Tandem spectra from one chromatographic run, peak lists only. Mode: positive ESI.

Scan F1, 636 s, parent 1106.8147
307.2630 999
1106.8203 266
308.2675 252
263.2364 163
245.2272 90
1007.6539 88
309.2748 69
133.0853 61
1008.6618 51
351.2902 39

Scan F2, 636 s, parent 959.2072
307.2621 999
959.2041 280
308.2658 265
263.2367 154
516.4427 118
133.0857 88
245.2258 88
443.3884 83
789.4409 77
177.1120 69

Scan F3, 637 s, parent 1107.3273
307.2627 999
1107.3175 512
308.2665 208
263.2369 156
1007.6512 139
245.2253 85
133.0860 76
309.2761 57
1008.6498 51
177.1106 50

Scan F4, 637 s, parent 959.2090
307.2625 999
959.2043 289
308.2655 228
263.2381 124
516.4385 104
133.0860 95
177.1114 85
245.2277 67
165.0917 63
789.4457 62

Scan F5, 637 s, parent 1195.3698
307.2634 999
1195.3685 612
308.2661 255
263.2358 163
245.2261 85
133.0842 82
1183.7534 82
309.2739 63
1184.7643 63
195.1220 53

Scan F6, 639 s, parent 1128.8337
307.2631 999
1128.8295 396
308.2673 264
263.2369 180
195.1223 131
133.0871 109
309.2757 81
245.2257 79
239.1495 66
89.0598 65

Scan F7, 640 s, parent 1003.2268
307.2631 999
1003.2281 769
833.4709 223
308.2661 217
263.2381 138
133.0860 93
245.2263 91
834.4714 90
309.2715 66
570.8699 56

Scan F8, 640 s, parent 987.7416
307.2634 999
308.2670 225
833.4718 140
133.0861 129
263.2366 114
245.2271 113
309.2767 107
985.3496 64
985.0068 60
985.6914 56

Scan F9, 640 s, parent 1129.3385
307.2631 999
1129.3318 570
263.2358 188
308.2672 174
133.0866 102
245.2264 102
239.1467 83
195.1236 77
309.2755 73
89.0610 58

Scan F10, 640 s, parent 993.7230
307.2629 999
990.2183 460
990.7179 298
308.2672 230
989.7213 172
993.7199 144
991.2229 132
263.2365 119
133.0859 98
309.2773 90

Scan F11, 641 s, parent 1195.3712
307.2632 999
1195.3702 532
308.2662 181
263.2375 169
245.2255 75
133.0859 62
309.2724 57
1183.7592 54
239.1509 43
281.2462 37

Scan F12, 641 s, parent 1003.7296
307.2632 999
1003.7311 602
308.2667 237
833.4718 194
263.2368 168
834.4750 104
133.0856 95
245.2250 90
570.3685 61
309.2773 54

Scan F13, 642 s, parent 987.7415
307.2636 999
308.2678 217
263.2366 139
833.4727 134
133.0858 115
309.2783 102
985.3550 67
984.6881 62
245.2267 59
834.4774 58

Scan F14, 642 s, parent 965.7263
307.2632 999
308.2660 213
263.2370 167
789.4450 149
133.0856 137
245.2257 92
790.4468 70
177.1117 64
309.2765 64
264.2424 38

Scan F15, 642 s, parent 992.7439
307.2633 999
990.2198 492
989.7184 382
990.7194 347
308.2668 230
991.2248 184
263.2367 129
133.0859 115
309.2756 97
991.0225 87

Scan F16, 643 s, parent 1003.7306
307.2626 999
1003.7302 566
308.2664 252
833.4723 233
263.2373 175
133.0855 106
245.2269 93
834.4754 92
570.3677 86
309.2764 72

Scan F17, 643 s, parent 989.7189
307.2633 999
989.7193 312
308.2667 248
833.4706 154
263.2361 148
309.2769 113
133.0869 91
245.2267 68
834.4731 58
570.3726 54

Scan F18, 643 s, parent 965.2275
307.2634 999
308.2670 208
263.2361 166
789.4437 154
133.0868 124
309.2768 91
245.2249 77
961.6708 71
177.1111 69
790.4489 63

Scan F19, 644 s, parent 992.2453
307.2632 999
990.2205 461
989.7192 340
990.7191 304
308.2662 212
263.2360 111
309.2783 106
133.0860 96
245.2275 76
833.4746 62

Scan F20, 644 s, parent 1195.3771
307.2632 999
1195.3723 617
308.2673 235
263.2361 153
133.0856 91
1183.7565 77
245.2249 72
309.2759 64
239.1478 59
1184.7572 56

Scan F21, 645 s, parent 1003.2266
307.2632 999
1003.2285 883
833.4723 236
308.2666 192
263.2371 158
245.2267 98
570.3658 91
834.4746 89
133.0864 86
877.4969 62

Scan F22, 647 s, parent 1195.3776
307.2630 999
1195.3706 592
308.2650 215
263.2374 174
133.0865 91
309.2749 80
1183.7549 76
245.2280 72
1184.7535 54
195.1221 51

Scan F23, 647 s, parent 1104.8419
307.2630 999
308.2661 156
263.2354 138
245.2256 88
1007.6494 66
309.2778 66
1008.6464 47
133.0862 45
177.1114 40
1051.6777 35

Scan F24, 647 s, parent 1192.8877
307.2634 999
308.2664 239
263.2379 164
1183.7560 83
177.1140 68
281.2505 63
133.0867 63
245.2279 61
309.2761 51
1184.7606 51

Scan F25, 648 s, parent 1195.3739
307.2632 999
1195.3717 584
308.2665 226
263.2364 168
133.0863 100
1183.7563 93
245.2282 90
309.2739 71
195.1232 54
1184.7714 46

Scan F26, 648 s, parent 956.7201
307.2634 999
308.2655 202
133.0862 93
263.2369 93
745.4210 77
309.2737 69
245.2259 69
165.0909 56
528.4429 54
89.0595 48

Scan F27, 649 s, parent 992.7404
307.2632 999
990.2191 516
990.7183 358
989.7174 352
308.2665 232
991.2225 165
309.2768 113
263.2364 105
991.0188 104
133.0862 102

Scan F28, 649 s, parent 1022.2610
307.2629 999
308.2668 203
263.2372 142
133.0857 100
245.2272 95
1020.3694 92
1020.7086 77
309.2733 67
89.0606 66
1019.2720 65

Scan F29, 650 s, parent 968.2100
307.2631 999
968.2074 483
308.2671 218
789.4462 181
263.2365 134
133.0863 103
245.2258 91
309.2762 80
790.4491 75
833.4716 46

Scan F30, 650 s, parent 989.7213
307.2633 999
989.7177 327
308.2669 195
833.4745 132
263.2368 114
309.2783 97
245.2261 72
834.4753 66
177.1126 53
133.0862 51

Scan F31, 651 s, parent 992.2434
307.2627 999
990.2214 471
989.7185 415
990.7170 326
308.2658 234
263.2360 139
309.2761 125
133.0862 107
990.3433 68
833.4711 62

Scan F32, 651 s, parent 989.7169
307.2628 999
989.7188 348
308.2669 215
263.2361 151
833.4702 146
133.0862 102
309.2773 96
245.2264 77
834.4805 69
570.3679 45

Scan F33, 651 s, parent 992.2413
307.2635 999
990.2204 498
989.7191 379
990.7182 331
308.2651 232
263.2363 125
133.0867 103
309.2772 97
245.2272 88
833.4697 67

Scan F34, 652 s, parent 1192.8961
307.2628 999
308.2668 205
263.2372 174
245.2267 86
133.0868 85
1183.7599 56
1184.7571 48
281.2489 47
195.1239 41
309.2730 40

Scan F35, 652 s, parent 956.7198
307.2628 999
308.2661 202
263.2388 119
133.0871 100
245.2265 84
745.4171 69
177.1128 66
309.2736 64
789.4365 61
89.0607 55

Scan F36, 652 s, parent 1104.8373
307.2628 999
308.2680 210
263.2358 135
1007.6518 104
133.0867 62
245.2266 62
1008.6521 50
177.1122 48
309.2763 47
1103.0837 36

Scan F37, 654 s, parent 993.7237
307.2632 999
990.2193 453
990.7175 319
308.2658 218
989.7174 209
991.2247 143
993.7209 140
263.2372 128
309.2766 122
133.0850 94

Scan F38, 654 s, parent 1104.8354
307.2632 999
308.2668 198
263.2361 186
1007.6510 115
133.0870 67
245.2239 67
309.2723 52
1008.6525 50
264.2410 38
1102.4274 37

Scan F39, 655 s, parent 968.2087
307.2633 999
968.2070 534
308.2652 244
789.4460 203
263.2367 145
245.2271 96
790.4523 94
133.0860 77
833.4715 64
309.2756 63

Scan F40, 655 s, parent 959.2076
307.2630 999
959.2036 394
308.2671 240
133.0861 143
263.2367 127
745.4212 97
789.4506 89
309.2784 82
245.2267 67
956.3381 55

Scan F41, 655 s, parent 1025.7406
307.2625 999
1025.7457 248
308.2656 226
263.2364 166
133.0863 102
245.2265 74
309.2757 73
877.4955 70
177.1130 55
89.0609 38

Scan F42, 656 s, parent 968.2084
307.2631 999
968.2048 487
789.4463 188
308.2659 188
263.2365 169
245.2263 93
790.4461 75
309.2750 73
133.0855 69
177.1132 63

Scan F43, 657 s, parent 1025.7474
307.2631 999
1025.7418 255
308.2673 227
263.2376 146
133.0861 99
245.2254 82
309.2771 70
177.1128 50
89.0607 48
877.4979 47

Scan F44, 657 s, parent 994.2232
307.2632 999
990.7151 333
990.2191 304
994.2206 242
308.2676 241
991.2242 167
263.2373 142
833.4765 120
133.0860 106
309.2752 104

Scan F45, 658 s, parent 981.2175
981.2145 999
307.2631 819
789.4450 229
308.2666 184
263.2362 131
790.4473 96
245.2268 89
833.4715 84
548.3547 80
133.0864 77

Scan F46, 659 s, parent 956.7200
307.2626 999
308.2670 226
263.2351 114
133.0859 103
745.4186 87
789.4471 83
245.2251 69
177.1122 53
309.2741 50
264.2401 44

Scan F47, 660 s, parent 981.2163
981.2148 999
307.2638 771
789.4467 208
308.2661 169
263.2380 131
833.4712 84
790.4498 75
245.2261 72
309.2750 61
133.0854 60

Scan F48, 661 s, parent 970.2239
307.2628 999
968.2090 697
967.7056 552
968.7111 475
308.2675 202
263.2372 107
309.2784 81
133.0867 80
789.4424 79
245.2264 78

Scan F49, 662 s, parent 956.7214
307.2629 999
308.2659 203
745.4196 119
263.2386 111
133.0852 90
245.2266 86
309.2743 75
954.9947 53
789.4428 50
89.0595 40

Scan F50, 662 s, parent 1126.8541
307.2632 999
308.2667 280
263.2365 171
195.1213 106
239.1495 105
245.2250 95
309.2772 94
133.0869 94
1123.1112 61
89.0613 55

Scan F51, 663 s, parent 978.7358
307.2630 999
789.4454 260
308.2679 203
263.2372 157
790.4485 91
245.2261 89
133.0866 81
548.3571 78
976.3428 74
833.4705 68

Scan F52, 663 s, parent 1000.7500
307.2632 999
308.2664 216
833.4693 212
263.2373 146
133.0862 93
245.2289 89
834.4750 79
570.3703 69
309.2773 55
570.8671 48

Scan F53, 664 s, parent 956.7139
307.2631 999
308.2672 230
263.2368 131
745.4211 126
133.0865 118
789.4429 81
309.2767 78
245.2280 71
177.1110 51
954.9918 44

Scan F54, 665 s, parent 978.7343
307.2632 999
789.4437 262
308.2668 241
263.2372 197
790.4517 111
245.2264 104
133.0862 88
976.0117 86
833.4754 79
548.3548 75

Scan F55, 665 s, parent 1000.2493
307.2628 999
308.2664 222
833.4708 191
263.2374 172
245.2256 91
834.4733 86
133.0855 82
570.3649 60
309.2762 60
877.4963 51

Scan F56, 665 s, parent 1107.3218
307.2628 999
1107.3197 685
308.2669 211
263.2370 189
1007.6536 153
245.2261 82
1008.6559 75
309.2758 63
89.0604 42
264.2383 42

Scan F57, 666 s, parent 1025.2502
307.2630 999
1025.2417 249
308.2669 215
263.2364 142
245.2249 104
133.0856 94
177.1126 68
309.2781 66
877.4972 66
89.0595 48

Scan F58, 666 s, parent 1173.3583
307.2636 999
1173.3601 548
263.2361 161
308.2678 153
133.0858 94
245.2266 86
309.2747 63
264.2390 51
177.1098 48
195.1241 43

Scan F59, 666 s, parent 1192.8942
307.2633 999
308.2664 190
263.2378 189
245.2247 73
1183.7505 67
133.0867 56
1184.7607 51
309.2778 48
281.2481 46
351.2863 37

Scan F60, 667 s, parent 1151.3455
307.2623 999
1151.3467 615
308.2664 325
263.2377 152
133.0859 93
245.2251 68
1051.6801 65
177.1097 62
309.2735 60
195.1233 52

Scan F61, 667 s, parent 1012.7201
307.2634 999
308.2662 216
263.2383 112
133.0872 108
309.2759 94
1012.7319 77
245.2271 76
877.4989 49
1010.7030 43
177.1132 41

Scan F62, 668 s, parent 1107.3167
307.2635 999
1107.3188 651
308.2668 217
263.2365 145
1007.6460 102
245.2256 89
1008.6563 71
309.2744 70
133.0867 46
264.2414 40

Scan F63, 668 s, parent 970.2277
968.2102 999
307.2631 968
967.7052 779
968.7086 687
308.2659 207
263.2357 141
789.4446 109
309.2739 105
133.0866 82
245.2258 77

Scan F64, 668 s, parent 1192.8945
307.2632 999
308.2671 228
263.2359 192
245.2276 98
1183.7640 75
281.2475 67
133.0865 64
309.2773 60
1184.7523 40
264.2414 38

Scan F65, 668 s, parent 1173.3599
307.2632 999
1173.3588 622
308.2679 195
263.2375 165
133.0871 94
245.2255 84
309.2724 47
177.1139 44
195.1235 44
264.2404 40

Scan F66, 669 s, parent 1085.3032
307.2642 999
1085.3029 454
308.2671 215
263.2364 144
133.0850 92
245.2286 84
309.2767 82
177.1130 59
963.6250 54
89.0599 46

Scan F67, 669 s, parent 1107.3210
307.2628 999
1107.3208 671
308.2666 180
263.2364 165
1007.6554 115
245.2259 100
1008.6569 82
133.0856 65
309.2726 53
177.1131 44

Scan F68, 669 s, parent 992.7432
307.2643 999
990.2208 672
989.7200 514
990.7187 497
308.2664 204
991.2268 184
263.2379 150
991.0215 149
309.2775 129
990.3513 103

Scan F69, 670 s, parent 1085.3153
307.2634 999
1085.3086 363
308.2671 203
263.2387 135
133.0858 115
245.2266 102
963.6238 66
177.1133 57
309.2755 50
239.1497 47

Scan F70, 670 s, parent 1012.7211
307.2638 999
308.2671 228
263.2365 135
309.2777 128
1012.7291 93
133.0866 86
245.2263 70
1010.7090 48
177.1151 42
264.2419 39

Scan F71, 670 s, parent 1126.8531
307.2626 999
308.2665 213
263.2374 159
133.0869 101
239.1484 94
245.2272 74
283.1743 58
309.2765 58
1123.1006 55
1123.4358 49

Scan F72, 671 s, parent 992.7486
307.2630 999
990.2203 615
989.7179 549
990.7120 478
308.2664 242
991.2224 185
991.0240 172
309.2781 134
263.2378 112
133.0857 105

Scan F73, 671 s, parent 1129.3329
307.2630 999
1129.3326 976
308.2663 248
263.2367 195
245.2268 161
133.0858 140
239.1497 86
309.2735 85
195.1228 82
1127.8046 74

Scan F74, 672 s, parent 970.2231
968.2076 999
307.2635 917
967.7053 797
968.7091 667
308.2664 185
263.2370 147
789.4450 114
133.0864 83
309.2740 73
245.2244 69

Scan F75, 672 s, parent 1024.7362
307.2638 999
1024.7375 230
308.2674 230
263.2373 155
133.0865 129
245.2259 83
309.2754 83
1020.7018 81
1021.0438 78
877.4988 62

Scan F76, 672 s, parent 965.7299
307.2633 999
308.2675 227
789.4443 210
263.2362 164
133.0861 113
245.2263 109
309.2768 88
790.4495 80
961.9991 63
177.1105 51

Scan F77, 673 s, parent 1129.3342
307.2633 999
1129.3325 793
308.2673 210
263.2375 163
133.0866 119
309.2729 89
195.1226 82
239.1480 81
245.2281 76
177.1127 44

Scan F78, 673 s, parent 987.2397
307.2625 999
308.2668 244
833.4739 137
309.2765 126
985.3470 121
263.2375 111
985.6922 94
245.2263 88
984.6869 84
133.0862 82

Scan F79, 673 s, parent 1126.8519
307.2633 999
308.2669 198
263.2362 162
245.2260 102
133.0868 83
239.1480 70
195.1233 68
309.2747 67
1123.4296 62
283.1721 51

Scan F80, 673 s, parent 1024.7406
307.2637 999
1024.7374 252
308.2665 179
263.2370 144
133.0859 110
1020.7119 105
309.2780 87
245.2273 87
1021.0457 53
177.1105 49

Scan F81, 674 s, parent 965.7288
307.2629 999
789.4447 220
308.2657 216
263.2372 182
133.0877 106
245.2261 101
790.4462 92
833.4671 82
309.2776 78
177.1126 77

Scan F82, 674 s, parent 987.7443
307.2639 999
308.2661 245
263.2363 163
833.4694 134
309.2762 132
985.3551 127
985.0171 106
985.6922 102
133.0869 98
245.2269 89

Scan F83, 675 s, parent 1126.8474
307.2630 999
263.2362 173
308.2670 166
133.0851 138
239.1501 93
245.2264 93
195.1247 83
1123.1000 82
309.2733 73
1124.1082 62

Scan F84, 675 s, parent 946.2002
307.2631 999
946.1962 350
308.2661 224
263.2383 114
133.0885 103
165.0909 102
745.4255 82
309.2728 59
166.0916 57
245.2258 57

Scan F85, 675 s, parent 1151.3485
307.2627 999
1151.3444 551
308.2661 213
263.2374 156
133.0858 85
245.2253 70
1051.6785 61
309.2719 57
195.1232 46
1149.7996 46

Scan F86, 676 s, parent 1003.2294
1003.2285 999
307.2632 810
833.4725 210
308.2673 152
263.2369 120
999.6967 82
834.4799 78
245.2270 77
133.0857 74
309.2732 68

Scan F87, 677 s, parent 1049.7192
307.2636 999
1049.7241 227
308.2676 215
1047.7552 119
133.0860 108
263.2390 97
1047.2572 97
1046.7482 83
309.2781 63
245.2253 53

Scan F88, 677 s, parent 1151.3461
307.2639 999
1151.3462 792
308.2664 236
263.2369 119
1051.6693 76
133.0856 74
309.2784 63
177.1104 63
245.2279 50
195.1228 44

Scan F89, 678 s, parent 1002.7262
307.2628 999
1002.7261 946
833.4736 244
308.2663 215
263.2369 168
999.6946 107
1000.0294 105
245.2262 98
1000.3645 86
834.4762 79

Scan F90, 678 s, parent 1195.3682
307.2631 999
1195.3721 941
308.2661 190
263.2370 152
245.2276 85
1183.7610 81
133.0861 66
309.2733 57
1184.7581 50
281.2469 47

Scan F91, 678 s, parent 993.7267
307.2631 999
990.2198 581
990.7159 477
993.7187 349
989.7187 291
991.2248 204
308.2657 199
991.0193 170
991.7108 140
991.3547 137

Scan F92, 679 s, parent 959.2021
307.2628 999
959.2026 868
308.2656 186
263.2363 175
789.4441 153
745.4180 152
133.0856 117
245.2261 108
955.6685 97
309.2766 67

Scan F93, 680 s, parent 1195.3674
307.2628 999
1195.3712 880
308.2661 235
263.2354 160
1183.7531 120
245.2245 90
1184.7555 69
281.2495 66
363.2460 49
745.5092 43

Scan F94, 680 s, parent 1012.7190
307.2635 999
308.2659 225
263.2375 102
1012.7263 74
309.2792 73
133.0854 71
245.2253 64
981.2174 41
1009.3641 39
1010.6978 35

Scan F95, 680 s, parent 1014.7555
307.2631 999
308.2672 181
1012.2332 125
263.2361 122
1011.7347 97
1012.7340 91
133.0847 83
309.2777 78
177.1132 60
1013.2340 49

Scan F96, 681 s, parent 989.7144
307.2627 999
989.7195 447
308.2652 204
263.2365 150
833.4718 144
309.2777 129
985.6846 79
133.0859 63
986.0244 56
245.2251 53

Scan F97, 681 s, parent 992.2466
307.2638 999
990.2192 701
989.7183 631
990.7186 491
308.2656 227
263.2368 127
309.2762 117
990.3547 112
133.0851 78
833.4733 50

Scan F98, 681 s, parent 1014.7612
307.2627 999
308.2672 196
1011.7304 113
133.0869 107
1012.2373 93
263.2371 92
1012.7301 81
309.2781 78
245.2285 74
1013.2413 58

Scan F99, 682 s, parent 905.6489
307.2634 999
308.2659 248
133.0883 119
902.9661 114
245.2258 65
177.1134 63
903.6310 60
902.6177 58
263.2354 54
902.3013 50

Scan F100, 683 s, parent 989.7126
307.2627 999
989.7155 496
308.2668 201
263.2368 120
833.4722 114
309.2759 102
133.0857 87
245.2260 83
985.6805 54
986.0298 49

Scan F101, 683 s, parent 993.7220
307.2626 999
990.2216 733
990.7171 542
989.7164 375
993.7220 326
308.2652 281
991.2257 226
991.0198 190
309.2757 153
990.3517 146

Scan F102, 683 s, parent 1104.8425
307.2632 999
263.2355 224
308.2660 203
1007.6494 94
245.2247 80
133.0863 79
1102.7545 61
309.2727 58
1008.6528 50
1101.7427 46

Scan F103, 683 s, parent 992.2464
307.2625 999
990.2188 698
989.7184 680
990.7186 552
308.2673 221
309.2778 142
263.2370 135
990.3483 133
245.2257 91
133.0866 77

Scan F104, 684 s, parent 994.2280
307.2624 999
990.7138 611
994.2236 394
990.2223 341
308.2661 214
991.2267 190
991.0168 167
991.6969 152
263.2362 145
309.2775 139

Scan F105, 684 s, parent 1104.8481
307.2630 999
308.2672 217
263.2366 158
245.2273 100
1007.6465 90
133.0858 73
1103.0908 66
1102.7625 59
309.2716 59
1102.4120 51

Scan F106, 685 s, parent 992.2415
307.2628 999
990.2191 700
990.7143 574
989.7194 554
308.2662 240
990.3522 141
309.2794 129
263.2353 117
133.0862 75
245.2247 65

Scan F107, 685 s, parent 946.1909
307.2621 999
946.1942 445
308.2664 273
263.2377 132
745.4199 131
133.0876 129
245.2278 88
165.0906 80
309.2751 76
239.1502 61

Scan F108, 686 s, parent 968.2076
968.2062 999
307.2630 821
789.4445 207
308.2668 172
263.2366 126
966.0060 86
966.3419 85
790.4492 77
245.2256 76
133.0874 72

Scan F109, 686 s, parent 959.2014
959.2012 999
307.2627 807
308.2655 188
745.4208 141
263.2363 121
789.4458 104
955.6747 86
245.2267 83
133.0869 70
956.3370 61

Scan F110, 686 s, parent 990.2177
307.2633 999
990.2203 572
308.2668 182
263.2375 146
309.2759 114
833.4749 90
245.2241 79
133.0852 77
834.4743 64
89.0611 47

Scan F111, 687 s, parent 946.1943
307.2642 999
946.1987 470
308.2666 210
263.2354 139
133.0865 102
745.4218 100
245.2276 93
165.0901 88
789.4498 60
746.4192 59

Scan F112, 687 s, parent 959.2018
959.2021 999
307.2632 895
308.2670 174
745.4171 161
263.2357 145
789.4467 107
245.2266 86
955.6663 74
955.9993 70
746.4245 65

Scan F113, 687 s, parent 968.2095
968.2064 999
307.2628 843
789.4468 257
308.2658 184
263.2369 151
966.0035 109
245.2276 91
790.4488 91
966.6783 73
133.0857 69

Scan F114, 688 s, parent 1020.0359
307.2633 999
1020.0398 248
308.2664 214
1016.7404 205
1016.2372 150
1017.2372 142
1017.7402 102
263.2357 87
245.2248 84
133.0857 66

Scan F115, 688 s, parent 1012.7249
307.2635 999
308.2660 224
263.2369 139
309.2745 78
245.2269 68
133.0849 68
89.0597 46
239.1496 45
1010.3686 42
1010.0319 38

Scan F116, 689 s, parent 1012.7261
307.2635 999
308.2678 185
263.2363 113
1012.7379 96
309.2776 83
245.2240 73
133.0844 53
981.2167 40
1010.6989 37
980.7159 35

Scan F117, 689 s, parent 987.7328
307.2634 999
308.2667 212
985.3541 147
985.6898 139
985.0157 120
263.2371 119
833.4719 117
984.6847 115
309.2774 84
133.0852 80

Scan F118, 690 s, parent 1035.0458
307.2637 999
1035.0464 256
308.2656 198
133.0865 126
263.2366 124
245.2251 98
309.2748 91
177.1100 41
283.1779 38
816.5003 36

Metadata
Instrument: maXis
Run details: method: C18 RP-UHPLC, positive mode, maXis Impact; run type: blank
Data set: GFOP - Food - Plate8 normalLQ
